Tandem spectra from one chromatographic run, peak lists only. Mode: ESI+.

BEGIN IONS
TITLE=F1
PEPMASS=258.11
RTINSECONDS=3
75.028 100
149.047 23
93.038 15
215.109 5
214.201 4
150.807 4
212.159 4
76.027 3
243.282 3
69.046 3
86.050 3
98.926 3
END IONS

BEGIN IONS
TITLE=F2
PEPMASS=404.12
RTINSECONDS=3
149.047 100
151.026 61
361.243 34
150.047 30
360.240 21
151.043 19
152.025 17
153.023 12
362.241 11
167.058 10
169.037 9
END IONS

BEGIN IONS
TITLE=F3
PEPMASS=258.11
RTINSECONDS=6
75.028 100
149.047 23
93.038 14
150.047 4
62.991 3
73.048 3
64.968 3
69.046 3
88.060 2
END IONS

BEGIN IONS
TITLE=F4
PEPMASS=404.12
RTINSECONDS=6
149.047 100
361.242 38
360.241 34
151.026 33
150.047 28
362.240 18
151.044 16
152.027 15
167.058 15
169.037 7
283.819 4
150.007 3
89.974 3
END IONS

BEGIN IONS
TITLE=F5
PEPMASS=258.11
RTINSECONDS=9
75.028 100
149.047 23
93.039 15
194.939 3
112.900 3
61.952 2
END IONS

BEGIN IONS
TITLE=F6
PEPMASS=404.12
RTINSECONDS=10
149.047 100
151.026 51
361.243 35
150.047 34
360.242 28
151.044 15
167.058 12
362.244 6
152.026 6
169.037 4
113.875 4
168.058 3
297.782 3
285.000 3
END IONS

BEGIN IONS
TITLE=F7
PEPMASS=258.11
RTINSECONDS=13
75.028 100
149.047 25
93.038 17
69.046 4
214.201 3
215.106 3
89.973 3
73.049 3
193.177 3
92.122 2
81.871 2
91.043 2
END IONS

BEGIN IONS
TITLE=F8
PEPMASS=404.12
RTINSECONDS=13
149.047 100
151.026 45
361.243 29
150.047 27
360.241 24
151.043 17
362.241 14
152.026 13
167.057 10
153.023 8
169.037 8
END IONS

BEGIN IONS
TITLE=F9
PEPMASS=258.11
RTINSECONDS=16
75.028 100
149.047 52
93.039 9
215.106 6
72.878 5
190.073 4
103.906 4
END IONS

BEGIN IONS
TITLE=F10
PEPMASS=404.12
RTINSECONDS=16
149.047 100
151.026 55
361.244 33
360.241 31
150.046 28
151.044 16
362.244 12
167.058 12
169.037 11
152.027 7
358.296 4
364.222 4
194.081 3
87.863 2
END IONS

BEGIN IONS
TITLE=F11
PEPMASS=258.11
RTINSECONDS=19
75.028 100
149.047 35
93.038 8
113.869 5
89.970 5
96.869 5
119.845 4
66.988 4
65.012 4
END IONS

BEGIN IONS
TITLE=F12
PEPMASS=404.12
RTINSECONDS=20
149.047 100
151.026 43
361.243 32
150.047 30
360.240 27
151.044 11
362.240 10
167.058 6
152.026 6
153.023 6
169.037 5
200.118 3
178.222 2
241.861 2
END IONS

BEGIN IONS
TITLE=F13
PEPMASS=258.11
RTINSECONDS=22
75.028 100
149.047 31
69.046 8
93.038 7
70.024 4
96.014 3
END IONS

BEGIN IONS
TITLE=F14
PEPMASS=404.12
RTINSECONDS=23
149.047 100
151.026 47
361.243 36
360.241 31
150.046 30
151.044 16
152.026 15
362.241 14
167.057 7
169.037 6
153.023 6
328.802 3
232.088 3
154.063 3
END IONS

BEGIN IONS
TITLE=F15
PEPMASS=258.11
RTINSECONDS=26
75.028 100
149.047 21
93.038 8
72.879 6
220.854 5
141.908 5
78.009 5
126.098 5
124.007 5
END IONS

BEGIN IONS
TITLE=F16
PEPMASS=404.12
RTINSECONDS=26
149.047 100
151.026 56
360.241 36
150.046 33
361.243 33
167.058 16
151.044 15
152.026 14
362.242 13
153.023 6
169.036 4
72.879 3
379.795 3
126.039 3
END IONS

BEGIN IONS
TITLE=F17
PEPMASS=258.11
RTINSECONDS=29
75.028 100
149.047 34
93.038 10
252.173 6
89.971 6
233.157 5
END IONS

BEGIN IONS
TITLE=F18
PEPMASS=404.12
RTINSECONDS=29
149.047 100
151.026 43
361.243 40
360.242 35
150.046 22
151.043 17
167.058 13
362.241 11
152.027 11
169.037 10
153.023 5
133.016 4
194.162 3
168.058 3
END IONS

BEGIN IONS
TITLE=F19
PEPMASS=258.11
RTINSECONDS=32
75.028 100
93.038 13
149.047 12
140.071 6
245.075 6
72.881 5
END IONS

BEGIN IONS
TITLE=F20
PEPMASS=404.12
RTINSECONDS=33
149.047 100
151.026 37
361.243 30
150.047 27
360.241 24
151.044 17
152.027 12
167.058 12
362.244 6
153.022 4
89.973 4
103.056 3
168.058 3
187.007 3
END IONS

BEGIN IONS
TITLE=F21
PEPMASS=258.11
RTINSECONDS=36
75.028 100
149.047 33
93.039 9
245.954 7
89.974 6
END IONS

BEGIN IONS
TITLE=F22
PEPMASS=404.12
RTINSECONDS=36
149.047 100
151.026 52
361.243 37
150.046 31
360.242 24
151.044 15
167.057 11
152.026 7
362.246 5
169.037 5
168.057 4
113.873 4
363.127 4
313.942 4
END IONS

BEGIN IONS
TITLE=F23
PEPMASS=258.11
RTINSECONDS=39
75.028 100
149.047 29
93.039 9
69.046 7
215.105 5
73.049 5
138.918 5
113.876 5
139.960 4
92.054 4
141.976 4
194.048 4
113.864 4
END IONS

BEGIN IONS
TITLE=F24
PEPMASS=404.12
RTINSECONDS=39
149.047 100
151.026 57
361.243 41
150.048 29
360.242 23
151.044 21
152.027 20
362.243 9
167.057 7
169.037 7
153.023 6
309.859 5
169.055 5
328.729 4
END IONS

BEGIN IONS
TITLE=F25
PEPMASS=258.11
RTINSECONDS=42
75.028 100
149.047 26
93.038 20
99.859 5
194.038 5
86.995 5
59.053 5
END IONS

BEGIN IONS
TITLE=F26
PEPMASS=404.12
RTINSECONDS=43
149.047 100
151.026 51
361.243 43
150.048 28
360.241 28
152.027 18
362.243 16
151.044 14
167.058 11
153.023 10
169.037 5
153.890 3
133.998 3
204.017 3
END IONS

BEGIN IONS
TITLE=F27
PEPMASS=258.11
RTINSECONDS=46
75.028 100
149.047 50
93.038 21
69.046 12
150.046 8
72.877 6
215.104 6
217.230 5
130.835 5
71.005 4
END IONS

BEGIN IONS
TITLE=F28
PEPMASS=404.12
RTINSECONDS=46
149.047 100
151.026 51
150.047 33
361.241 31
151.044 29
152.026 23
360.243 21
167.058 17
362.241 9
153.023 7
89.975 6
314.358 5
92.032 4
52.082 3
END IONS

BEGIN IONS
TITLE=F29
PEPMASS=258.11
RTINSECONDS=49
75.028 100
149.046 37
69.046 7
214.203 5
93.039 5
167.058 5
54.932 3
END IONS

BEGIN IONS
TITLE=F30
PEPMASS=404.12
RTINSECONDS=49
149.047 100
151.026 41
361.243 32
360.241 32
150.048 29
151.044 15
152.027 8
362.242 8
167.057 7
153.024 5
201.825 5
161.025 5
126.074 4
72.879 4
END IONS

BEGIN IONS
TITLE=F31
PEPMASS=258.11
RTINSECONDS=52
75.028 100
149.047 35
93.038 9
107.060 6
252.995 5
248.770 5
69.047 5
END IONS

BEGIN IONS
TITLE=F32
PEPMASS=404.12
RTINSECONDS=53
149.047 100
151.026 43
361.244 33
150.047 32
360.241 28
151.044 16
362.242 15
167.058 13
152.026 12
169.037 5
168.058 5
153.023 4
75.028 3
133.016 2
END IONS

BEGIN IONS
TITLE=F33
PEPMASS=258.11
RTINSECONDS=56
75.028 100
149.047 12
113.873 8
244.193 7
72.879 7
149.059 7
108.979 7
END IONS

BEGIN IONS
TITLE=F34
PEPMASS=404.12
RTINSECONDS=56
149.047 100
151.026 64
361.244 33
150.046 28
360.241 22
152.026 17
151.045 13
362.242 12
169.037 12
153.023 9
167.057 5
192.053 3
73.049 3
200.136 2
END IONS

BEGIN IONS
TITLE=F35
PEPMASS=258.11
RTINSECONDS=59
75.028 100
93.038 11
149.048 9
113.868 9
215.107 7
98.098 6
END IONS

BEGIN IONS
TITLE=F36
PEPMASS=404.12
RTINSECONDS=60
149.047 100
151.026 55
361.241 34
150.047 33
360.241 28
151.043 16
362.241 15
167.057 9
152.027 9
153.023 8
169.037 5
176.033 4
113.023 4
268.087 4
END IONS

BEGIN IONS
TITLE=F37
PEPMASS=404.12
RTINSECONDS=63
149.047 100
151.026 51
361.243 40
150.046 36
360.242 36
152.026 17
151.043 16
362.240 15
167.058 12
169.037 9
153.023 8
170.037 3
73.048 2
END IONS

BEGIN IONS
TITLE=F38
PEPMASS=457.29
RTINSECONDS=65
153.005 100
204.053 51
415.248 44
171.015 31
89.043 17
107.054 14
131.091 8
75.028 6
149.047 6
163.062 6
186.042 5
176.022 5
288.771 5
333.941 4
END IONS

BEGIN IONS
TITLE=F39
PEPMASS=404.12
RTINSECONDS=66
149.047 100
151.026 69
150.047 31
361.243 29
360.242 26
151.044 19
152.027 18
169.038 7
167.058 7
153.023 6
161.007 4
169.054 4
168.060 4
267.797 4
END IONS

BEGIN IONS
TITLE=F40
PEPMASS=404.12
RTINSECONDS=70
149.047 100
151.026 48
361.243 41
150.046 26
360.241 25
151.043 19
362.242 16
152.026 11
167.058 6
169.036 5
374.249 3
72.020 3
396.804 3
348.060 3
END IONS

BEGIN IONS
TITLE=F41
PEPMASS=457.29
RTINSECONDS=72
153.005 100
415.248 71
204.053 65
171.016 32
416.249 10
176.021 8
89.044 7
131.091 7
186.043 7
205.054 6
154.006 6
75.028 5
163.063 5
149.047 5
END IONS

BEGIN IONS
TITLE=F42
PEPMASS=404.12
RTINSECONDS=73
149.047 100
151.026 56
361.244 35
150.047 29
360.242 26
152.027 16
362.242 15
167.058 15
169.037 13
151.043 12
166.074 5
236.805 4
153.022 3
173.177 3
END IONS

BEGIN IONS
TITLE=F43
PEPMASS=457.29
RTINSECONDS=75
153.005 100
415.248 66
204.053 53
171.016 27
416.248 13
89.043 12
131.090 8
186.043 8
163.062 8
176.022 7
149.047 4
75.028 4
107.054 4
178.037 3
END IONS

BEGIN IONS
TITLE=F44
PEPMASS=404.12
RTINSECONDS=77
149.047 100
151.026 60
361.243 47
360.241 42
150.047 29
362.244 22
151.044 12
167.057 10
152.027 9
128.915 6
126.886 5
69.025 5
91.895 4
51.991 4
END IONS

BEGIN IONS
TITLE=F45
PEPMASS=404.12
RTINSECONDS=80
149.047 100
151.026 68
150.046 40
361.243 37
360.241 28
151.044 17
362.242 16
153.023 16
167.057 8
152.026 7
169.037 7
168.057 4
75.028 4
339.834 4
END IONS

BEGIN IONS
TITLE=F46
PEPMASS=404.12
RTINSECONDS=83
149.047 100
151.026 46
361.243 30
150.046 24
360.240 22
151.043 18
167.058 14
362.243 12
152.027 10
169.038 9
153.024 5
293.091 3
86.925 3
75.028 2
END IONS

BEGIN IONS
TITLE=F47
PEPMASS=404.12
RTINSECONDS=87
149.047 100
151.026 43
360.241 35
361.243 33
150.047 25
151.043 17
167.058 12
362.243 11
152.027 11
169.037 8
153.023 7
168.058 3
73.049 2
254.116 2
END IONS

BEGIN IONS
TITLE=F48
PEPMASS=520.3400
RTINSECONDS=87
75.028 100
149.047 29
93.038 21
151.027 10
133.019 8
360.241 8
209.016 7
207.038 6
57.071 5
81.902 5
73.048 4
63.076 4
55.029 4
END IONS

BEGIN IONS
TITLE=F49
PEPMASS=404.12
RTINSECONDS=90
149.047 100
151.026 57
150.047 34
360.241 33
361.245 29
151.044 20
152.027 19
153.022 12
169.037 8
362.239 7
167.058 5
270.167 4
237.835 4
106.983 4
END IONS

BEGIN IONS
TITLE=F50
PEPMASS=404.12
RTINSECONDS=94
149.047 100
151.026 53
150.047 32
360.241 25
361.243 21
151.043 18
152.026 13
362.241 12
167.058 9
169.037 8
153.023 4
75.028 3
310.891 2
60.057 2
END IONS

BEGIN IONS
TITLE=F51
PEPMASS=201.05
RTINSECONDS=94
75.028 100
56.966 40
93.039 14
157.801 7
194.024 7
116.970 6
148.996 6
END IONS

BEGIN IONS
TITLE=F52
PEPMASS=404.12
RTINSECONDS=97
149.047 100
151.026 43
360.242 34
150.047 33
361.243 31
152.026 16
151.044 12
167.058 8
60.057 8
169.037 5
362.240 4
72.878 4
349.244 4
113.868 3
END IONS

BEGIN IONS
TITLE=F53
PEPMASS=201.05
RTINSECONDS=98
75.028 100
56.966 28
93.039 14
113.873 9
111.842 7
57.071 5
59.934 5
51.945 4
END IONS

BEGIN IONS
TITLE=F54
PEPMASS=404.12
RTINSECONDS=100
149.047 100
151.026 56
150.046 32
361.244 29
360.241 29
60.057 28
151.044 22
362.240 17
152.027 11
169.038 9
167.058 5
153.024 3
148.110 2
194.070 2
END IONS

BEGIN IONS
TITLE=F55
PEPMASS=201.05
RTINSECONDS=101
75.028 100
56.966 33
93.038 12
91.122 8
113.874 8
164.168 8
90.936 7
END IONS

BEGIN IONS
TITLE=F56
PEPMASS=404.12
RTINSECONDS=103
149.047 100
151.026 59
150.047 34
361.244 33
60.057 33
360.242 26
151.043 18
362.240 17
152.025 15
167.058 12
153.023 10
169.037 10
133.015 3
75.028 2
END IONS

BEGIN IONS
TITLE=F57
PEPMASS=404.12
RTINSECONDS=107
149.047 100
151.026 52
60.057 36
361.243 36
150.047 30
360.239 22
151.043 16
362.241 12
167.058 12
152.027 11
169.038 9
153.023 9
289.156 2
159.034 2
END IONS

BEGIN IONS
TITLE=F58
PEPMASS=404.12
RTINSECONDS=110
149.047 100
151.026 44
361.243 36
150.047 25
360.240 25
60.057 18
167.058 15
151.044 13
152.025 12
153.023 6
362.241 5
169.037 4
159.164 4
226.826 3
END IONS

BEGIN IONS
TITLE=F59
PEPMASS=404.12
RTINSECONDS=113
149.047 100
151.026 47
150.047 33
361.244 32
360.241 28
152.026 19
151.043 18
362.243 13
60.057 12
167.058 10
169.037 9
153.023 4
75.028 3
133.015 3
END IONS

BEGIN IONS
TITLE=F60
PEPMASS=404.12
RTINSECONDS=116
149.047 100
151.026 57
360.240 38
361.243 37
150.047 34
151.043 20
152.025 17
167.058 14
362.242 14
169.036 8
60.057 8
153.023 5
180.967 3
268.797 3
END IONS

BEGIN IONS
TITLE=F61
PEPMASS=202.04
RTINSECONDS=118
75.028 100
56.966 39
93.038 19
72.878 6
194.059 5
142.056 5
109.146 5
56.969 5
89.971 5
53.980 5
57.071 4
END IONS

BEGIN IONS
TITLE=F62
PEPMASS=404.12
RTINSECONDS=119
149.047 100
151.026 52
360.241 33
361.242 32
150.047 28
151.044 15
167.058 12
362.241 12
152.027 11
60.057 9
153.022 8
169.037 3
168.058 2
73.048 2
END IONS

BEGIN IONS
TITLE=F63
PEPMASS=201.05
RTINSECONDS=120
75.028 100
56.966 31
93.038 16
130.986 12
108.046 11
148.996 4
57.071 3
56.050 3
72.876 3
88.077 3
59.939 2
END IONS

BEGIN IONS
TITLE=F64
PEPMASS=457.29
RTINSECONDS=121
75.028 100
158.964 67
160.964 32
153.006 29
140.954 26
174.960 26
368.145 23
93.038 12
159.966 10
176.959 10
204.054 9
328.905 8
325.161 8
427.487 8
END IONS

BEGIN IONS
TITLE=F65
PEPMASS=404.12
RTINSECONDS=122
149.047 100
151.026 57
360.241 33
361.243 32
150.046 29
151.043 15
152.026 13
362.242 12
167.058 10
75.028 9
169.037 8
153.024 7
60.057 3
168.058 3
END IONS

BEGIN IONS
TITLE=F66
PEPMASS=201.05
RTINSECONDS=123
75.028 100
56.966 39
93.038 15
130.985 11
108.046 11
148.996 9
57.071 6
132.965 3
88.077 2
62.991 2
END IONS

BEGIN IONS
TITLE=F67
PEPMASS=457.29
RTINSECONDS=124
75.028 100
158.965 53
160.963 22
174.959 21
140.954 15
368.145 12
93.038 12
159.966 11
117.075 10
370.145 5
324.153 4
176.958 4
98.977 4
369.147 4
END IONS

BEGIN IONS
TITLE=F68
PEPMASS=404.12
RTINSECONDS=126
149.047 100
151.026 39
150.047 35
361.242 33
151.044 20
360.243 18
362.242 17
167.057 7
152.027 5
216.889 4
316.340 4
113.869 4
169.055 4
107.946 4
END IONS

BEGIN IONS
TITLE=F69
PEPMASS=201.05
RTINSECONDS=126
75.028 100
56.966 38
93.038 16
108.046 14
148.996 13
130.985 9
57.071 7
98.977 3
132.965 2
88.078 2
102.093 2
69.071 2
END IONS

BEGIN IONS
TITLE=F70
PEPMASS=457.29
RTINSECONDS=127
75.028 100
158.965 41
174.960 16
93.038 16
368.143 14
140.954 14
160.963 12
130.986 8
159.966 8
56.966 8
76.027 7
369.147 7
117.075 7
77.024 6
END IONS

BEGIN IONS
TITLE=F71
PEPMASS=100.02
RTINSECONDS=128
55.056 100
83.087 99
83.051 61
81.072 36
79.056 13
58.067 10
88.005 8
59.050 7
END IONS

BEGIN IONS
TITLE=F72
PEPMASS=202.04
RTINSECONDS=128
75.028 100
56.966 37
93.038 14
148.996 12
108.046 10
130.986 10
57.071 4
76.027 3
84.962 3
193.971 2
END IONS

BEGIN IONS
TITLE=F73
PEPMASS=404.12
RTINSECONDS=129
149.047 100
151.026 51
150.048 31
361.243 27
360.241 24
151.044 18
362.242 18
152.027 12
169.037 6
167.058 5
153.022 4
60.057 4
170.040 3
75.028 3
END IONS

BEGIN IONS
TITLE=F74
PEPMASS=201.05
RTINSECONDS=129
75.028 100
56.966 33
108.046 18
93.038 18
57.071 11
148.996 9
130.985 5
98.977 4
88.078 3
132.965 2
69.072 2
94.004 2
69.035 2
END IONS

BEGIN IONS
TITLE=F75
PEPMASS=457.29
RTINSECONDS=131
75.028 100
158.965 33
93.038 12
140.954 12
174.960 11
160.963 10
130.985 9
56.966 9
368.144 8
98.977 7
76.027 7
159.965 6
176.959 5
77.024 3
END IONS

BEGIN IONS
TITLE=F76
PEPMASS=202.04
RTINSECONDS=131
75.028 100
56.966 39
93.039 17
108.046 11
130.985 7
148.997 5
57.072 4
76.027 3
80.904 3
84.962 3
52.083 2
86.904 2
END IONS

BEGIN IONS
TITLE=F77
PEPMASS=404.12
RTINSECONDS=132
149.047 100
151.026 48
150.047 34
361.243 30
360.241 23
151.044 18
152.026 16
167.058 13
362.241 13
169.037 9
153.023 9
168.058 5
75.028 4
170.037 4
END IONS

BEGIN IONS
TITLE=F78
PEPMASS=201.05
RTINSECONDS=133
75.028 100
56.966 39
108.046 25
98.977 13
93.039 8
148.997 8
57.071 8
110.977 8
88.077 6
130.985 6
80.051 5
170.999 4
158.999 4
102.093 4
END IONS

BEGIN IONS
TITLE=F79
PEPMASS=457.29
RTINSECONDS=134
75.028 100
158.965 28
93.038 16
56.966 12
130.986 11
160.963 10
98.977 10
174.960 9
368.146 7
140.954 6
77.025 5
76.027 5
148.996 5
176.959 3
END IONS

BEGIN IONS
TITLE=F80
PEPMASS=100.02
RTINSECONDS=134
55.056 100
83.087 78
81.072 59
83.051 36
58.067 14
72.879 10
82.075 10
59.050 10
71.051 8
67.098 6
END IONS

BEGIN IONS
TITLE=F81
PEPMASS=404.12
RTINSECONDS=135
149.047 100
360.240 69
361.242 55
151.026 48
150.046 30
362.242 20
151.044 16
167.058 9
152.026 6
169.036 6
229.248 5
72.876 5
209.139 4
75.028 4
END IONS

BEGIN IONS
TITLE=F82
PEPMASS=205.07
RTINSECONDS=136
177.030 100
149.026 25
178.034 19
131.062 16
57.071 4
158.075 4
65.040 4
121.030 3
114.061 3
101.050 3
84.040 3
END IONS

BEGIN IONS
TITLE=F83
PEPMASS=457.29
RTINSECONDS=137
75.028 100
158.965 39
174.960 15
160.963 14
140.954 13
93.038 13
368.145 11
98.977 10
56.966 7
76.027 6
148.997 5
130.985 5
159.966 4
370.145 3
END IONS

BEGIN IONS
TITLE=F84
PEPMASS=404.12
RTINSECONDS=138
149.047 100
151.026 48
361.243 30
150.047 29
360.241 28
151.044 14
167.058 13
152.026 12
362.241 12
169.037 9
153.022 7
168.058 4
75.028 3
170.037 2
END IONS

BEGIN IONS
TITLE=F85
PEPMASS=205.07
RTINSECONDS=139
177.030 100
149.026 43
178.033 9
131.063 8
117.975 5
73.963 4
58.966 4
END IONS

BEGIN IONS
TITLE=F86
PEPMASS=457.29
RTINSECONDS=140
75.028 100
158.965 46
174.960 22
93.038 13
160.963 13
368.143 10
140.953 9
153.005 7
113.873 6
240.116 5
163.800 5
76.027 5
70.968 4
END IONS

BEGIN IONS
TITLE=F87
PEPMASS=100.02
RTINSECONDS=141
55.056 100
83.087 72
81.071 32
83.051 29
71.051 23
58.067 17
END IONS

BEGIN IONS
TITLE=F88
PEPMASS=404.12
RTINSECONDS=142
149.047 100
151.026 49
361.243 33
150.046 28
360.240 24
152.027 16
362.242 12
151.044 11
167.058 5
169.037 4
75.028 4
329.788 3
89.974 3
258.885 2
END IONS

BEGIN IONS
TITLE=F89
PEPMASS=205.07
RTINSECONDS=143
149.025 100
177.031 31
57.071 18
198.168 16
82.046 15
110.926 13
70.884 12
END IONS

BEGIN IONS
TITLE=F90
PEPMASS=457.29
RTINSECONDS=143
75.028 100
158.965 46
174.960 23
140.954 17
160.964 16
93.038 14
368.146 8
370.141 8
159.967 7
156.949 6
153.005 6
176.959 6
455.486 5
204.052 4
END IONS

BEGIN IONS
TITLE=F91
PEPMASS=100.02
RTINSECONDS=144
55.056 100
83.087 58
83.051 48
81.072 43
71.051 19
55.058 13
59.051 12
58.067 11
79.056 10
63.088 8
END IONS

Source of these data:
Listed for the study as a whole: Bacteria, Fungi
Acquired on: Q Exactive Plus
This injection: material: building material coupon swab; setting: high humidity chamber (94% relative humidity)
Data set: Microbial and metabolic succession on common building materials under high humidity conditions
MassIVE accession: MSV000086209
